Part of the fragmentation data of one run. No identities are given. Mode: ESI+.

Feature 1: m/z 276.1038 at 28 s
84.0198, 21 / 84.0480, 67 / 102.0585, 18 / 108.9612, 21 / 109.0433, 20 / 110.9752, 15 / 113.9996, 16 / 130.0534, 30 / 139.0533, 55 / 140.0114, 31 / 141.0137, 17 / 142.0194, 40 / 149.0210, 14 / 156.9881, 29 / 172.9828, 15 / 186.0084, 14 / 200.0858, 100 / 222.0301, 16

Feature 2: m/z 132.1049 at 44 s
84.9626, 9 / 86.1003, 100 / 87.1034, 5 / 90.0609, 7 / 90.9074, 7 / 90.9512, 9 / 97.0666, 9 / 102.9748, 12 / 122.0202, 5 / 123.0054, 11 / 132.1077, 13

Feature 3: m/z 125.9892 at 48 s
84.9630, 100 / 102.9719, 29 / 120.9832, 15

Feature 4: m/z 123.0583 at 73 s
80.0525, 68 / 96.0452, 19 / 97.0538, 12 / 121.0910, 11 / 123.0587, 100

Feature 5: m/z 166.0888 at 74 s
79.0556, 4 / 84.9617, 32 / 91.0588, 4 / 102.9729, 8 / 103.0574, 41 / 105.0510, 4 / 107.0531, 5 / 120.0838, 100 / 120.9804, 5

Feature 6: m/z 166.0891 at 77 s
84.9629, 92 / 91.0558, 10 / 93.0729, 10 / 102.9728, 16 / 103.0570, 42 / 105.0044, 6 / 107.0528, 7 / 119.0779, 4 / 120.0832, 100 / 120.9669, 5 / 120.9837, 10 / 121.0925, 14 / 124.0876, 4 / 125.9900, 5 / 138.9900, 5 / 162.0081, 5

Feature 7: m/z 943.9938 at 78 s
185.9541, 7 / 311.1921, 7 / 319.9618, 13 / 321.9290, 8 / 327.1774, 12 / 371.9188, 16 / 383.4276, 13 / 414.8865, 9 / 427.7886, 11 / 520.3226, 8 / 565.9684, 10 / 571.8774, 13 / 591.2224, 11 / 690.7007, 9 / 693.7679, 8 / 769.6664, 8 / 777.0961, 8 / 943.9913, 100

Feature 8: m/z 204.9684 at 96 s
90.9471, 12 / 115.0582, 29 / 116.9907, 14 / 117.0587, 21 / 118.0673, 63 / 118.9481, 25 / 130.0674, 53 / 132.0838, 42 / 133.0695, 16 / 134.0043, 16 / 142.0730, 19 / 143.0734, 100 / 144.0835, 64 / 146.0614, 21 / 146.1102, 17 / 165.0092, 15 / 188.0734, 59 / 189.2297, 14

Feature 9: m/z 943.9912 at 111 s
311.0172, 8 / 353.0784, 5 / 431.8070, 10 / 452.1559, 9 / 495.1446, 7 / 560.8530, 7 / 623.8832, 7 / 849.2614, 5 / 927.0403, 4 / 943.9919, 100

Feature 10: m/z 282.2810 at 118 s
81.0702, 11 / 83.0499, 15 / 90.9519, 15 / 93.0751, 12 / 95.0502, 14 / 95.0878, 28 / 114.0944, 20 / 120.0849, 100 / 121.1045, 12 / 126.9694, 19 / 130.0699, 17 / 141.0725, 11 / 147.0984, 11 / 162.0635, 17 / 162.9143, 12 / 188.0193, 15 / 214.9351, 14 / 241.9607, 13

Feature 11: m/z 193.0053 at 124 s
84.9681, 20 / 102.9725, 20 / 106.0060, 13 / 106.9951, 13 / 107.0494, 5 / 107.9659, 16 / 119.0052, 13 / 123.9616, 10 / 125.9447, 13 / 134.9731, 11 / 135.0469, 100 / 136.9576, 15 / 147.0003, 7 / 147.9557, 13 / 150.9794, 17 / 164.9852, 14 / 166.0060, 9 / 193.0040, 17

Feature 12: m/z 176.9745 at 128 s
79.0010, 18 / 84.9641, 10 / 89.9419, 10 / 90.9517, 8 / 91.0577, 100 / 93.0547, 7 / 97.0109, 36 / 102.9725, 12 / 107.9550, 10 / 108.9578, 31 / 130.0705, 13 / 130.9677, 10 / 137.9826, 15 / 149.0240, 13 / 153.0145, 15 / 157.9583, 13 / 159.9677, 9 / 176.9771, 23

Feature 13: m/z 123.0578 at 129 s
78.0333, 2 / 79.0527, 4 / 80.0536, 15 / 83.0662, 6 / 96.0423, 13 / 106.0344, 12 / 121.0431, 5 / 123.0588, 100

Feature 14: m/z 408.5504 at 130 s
83.0626, 22 / 84.0473, 12 / 84.0858, 6 / 88.0404, 9 / 93.0479, 16 / 95.0625, 5 / 101.0758, 5 / 110.0739, 100 / 111.0730, 5 / 112.0878, 9 / 113.0742, 6 / 115.0907, 11 / 122.0753, 5 / 138.0711, 6 / 140.0817, 6 / 148.0890, 5 / 158.0963, 8 / 167.0460, 5

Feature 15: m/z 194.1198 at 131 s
84.0828, 5 / 95.0502, 4 / 105.0472, 6 / 107.0510, 73 / 107.9650, 12 / 119.9683, 5 / 135.0461, 100 / 136.0526, 6 / 140.0818, 4 / 194.1196, 37

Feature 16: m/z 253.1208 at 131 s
83.9787, 7 / 84.0839, 15 / 86.0997, 6 / 93.0475, 32 / 94.9818, 9 / 95.0625, 23 / 97.0446, 11 / 103.0563, 7 / 110.0721, 8 / 117.0696, 11 / 121.0433, 61 / 136.0652, 9 / 139.0535, 100 / 185.9310, 6 / 195.1193, 12 / 231.1071, 7 / 240.0129, 6 / 253.1187, 80

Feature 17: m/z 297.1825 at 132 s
81.0482, 20 / 81.0735, 100 / 84.0473, 26 / 84.0861, 74 / 105.0715, 13 / 110.0721, 32 / 120.0826, 17 / 123.1202, 47 / 129.1040, 22 / 136.0653, 48 / 140.0402, 26 / 146.0622, 25 / 147.1183, 27 / 160.0772, 19 / 206.0816, 20 / 224.0949, 55 / 261.0739, 13 / 297.1865, 42

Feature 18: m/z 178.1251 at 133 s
84.0825, 5 / 91.0570, 100 / 92.0595, 6 / 119.0518, 20 / 178.1252, 14

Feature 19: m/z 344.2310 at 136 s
83.0892, 50 / 84.0830, 58 / 86.0995, 60 / 91.0585, 34 / 98.0634, 30 / 110.0754, 29 / 112.0898, 27 / 119.0877, 28 / 121.1033, 30 / 125.0997, 35 / 130.0899, 31 / 170.1239, 34 / 189.0906, 22 / 211.0983, 29 / 264.1705, 22 / 327.2111, 50 / 342.7302, 21 / 344.2298, 100

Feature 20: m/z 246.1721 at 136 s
83.0875, 19 / 84.0604, 15 / 84.0883, 20 / 85.0332, 100 / 86.1008, 26 / 101.1014, 16 / 108.0748, 31 / 111.0469, 15 / 111.0828, 18 / 117.0752, 14 / 128.9563, 14 / 151.0400, 14 / 153.0706, 14 / 166.1239, 14 / 170.1214, 15 / 171.1047, 13 / 183.1245, 14 / 187.1004, 46

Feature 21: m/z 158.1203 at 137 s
79.0578, 17 / 81.0734, 22 / 93.0716, 15 / 95.0887, 100 / 96.0887, 4 / 97.0689, 7

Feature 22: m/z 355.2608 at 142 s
79.0572, 19 / 81.0722, 37 / 83.0892, 11 / 91.0570, 11 / 93.0729, 14 / 95.0878, 11 / 97.0672, 9 / 107.0883, 10 / 109.1047, 18 / 119.0888, 12 / 125.0977, 8 / 140.1098, 11 / 154.1248, 60 / 168.1412, 100 / 169.1436, 12 / 171.1531, 20 / 182.1560, 16 / 185.1679, 23

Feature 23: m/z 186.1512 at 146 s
79.0566, 14 / 81.0731, 100 / 82.0743, 5 / 91.0594, 4 / 95.0865, 6 / 123.1197, 8 / 169.1264, 14 / 186.1540, 8

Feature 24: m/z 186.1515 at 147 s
79.0576, 24 / 81.0725, 100 / 82.0773, 5 / 83.0514, 5 / 95.0191, 7 / 95.0895, 8 / 105.0792, 4 / 109.1049, 6 / 133.1047, 6 / 151.1164, 5 / 169.1271, 8

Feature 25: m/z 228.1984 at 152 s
79.0578, 36 / 81.0729, 98 / 82.0777, 4 / 83.0881, 19 / 85.0673, 7 / 86.0625, 5 / 91.0566, 17 / 93.0741, 16 / 95.0883, 100 / 96.0915, 9 / 97.1041, 7 / 105.0726, 7 / 109.1039, 22 / 133.1036, 14 / 175.1504, 12 / 193.1624, 20 / 211.1734, 9 / 228.1995, 13

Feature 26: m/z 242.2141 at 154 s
79.0570, 43 / 81.0728, 100 / 83.0883, 10 / 85.0685, 7 / 91.0568, 17 / 92.0593, 7 / 93.0730, 40 / 94.0760, 7 / 95.0885, 93 / 97.1041, 12 / 105.0464, 7 / 105.0746, 8 / 107.0891, 10 / 109.1037, 30 / 120.0871, 7 / 121.1026, 14 / 189.1658, 18 / 242.2144, 18

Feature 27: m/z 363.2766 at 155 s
79.0573, 5 / 81.0722, 6 / 84.0836, 5 / 95.0887, 7 / 105.0720, 6 / 109.1040, 8 / 121.0166, 15 / 123.0838, 7 / 137.0121, 14 / 139.0270, 5 / 153.0063, 19 / 155.0213, 35 / 157.0002, 16 / 171.0162, 100 / 172.0164, 6 / 173.0139, 16 / 251.1528, 4 / 363.2733, 8

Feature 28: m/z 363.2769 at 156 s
81.0725, 8 / 93.0401, 8 / 95.0852, 7 / 121.0173, 20 / 121.1033, 6 / 129.0705, 6 / 133.1050, 9 / 137.0098, 27 / 139.0067, 8 / 153.0056, 31 / 155.0220, 62 / 156.9984, 13 / 158.9964, 8 / 171.0158, 100 / 172.9935, 8 / 189.0235, 7 / 251.1518, 7 / 363.2768, 25

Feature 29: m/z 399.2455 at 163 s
84.0839, 5 / 85.0316, 100 / 86.0357, 5 / 144.1048, 7 / 313.1785, 4 / 382.2133, 5 / 399.2470, 84

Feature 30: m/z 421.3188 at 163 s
81.0733, 9 / 85.0305, 10 / 95.0879, 5 / 125.0736, 9 / 208.1485, 6 / 209.1313, 12 / 218.1316, 6 / 275.1787, 6 / 292.2042, 12 / 293.1869, 5 / 302.1885, 17 / 376.2607, 100 / 377.2654, 23 / 394.2716, 8 / 421.3189, 12

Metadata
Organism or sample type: Mus musculus
Instrument: maXis
This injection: material: ear tissue
Dataset: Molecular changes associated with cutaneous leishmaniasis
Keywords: Leishmania major, cutaneous leishmaniasis, footpads, cell culture, parasite
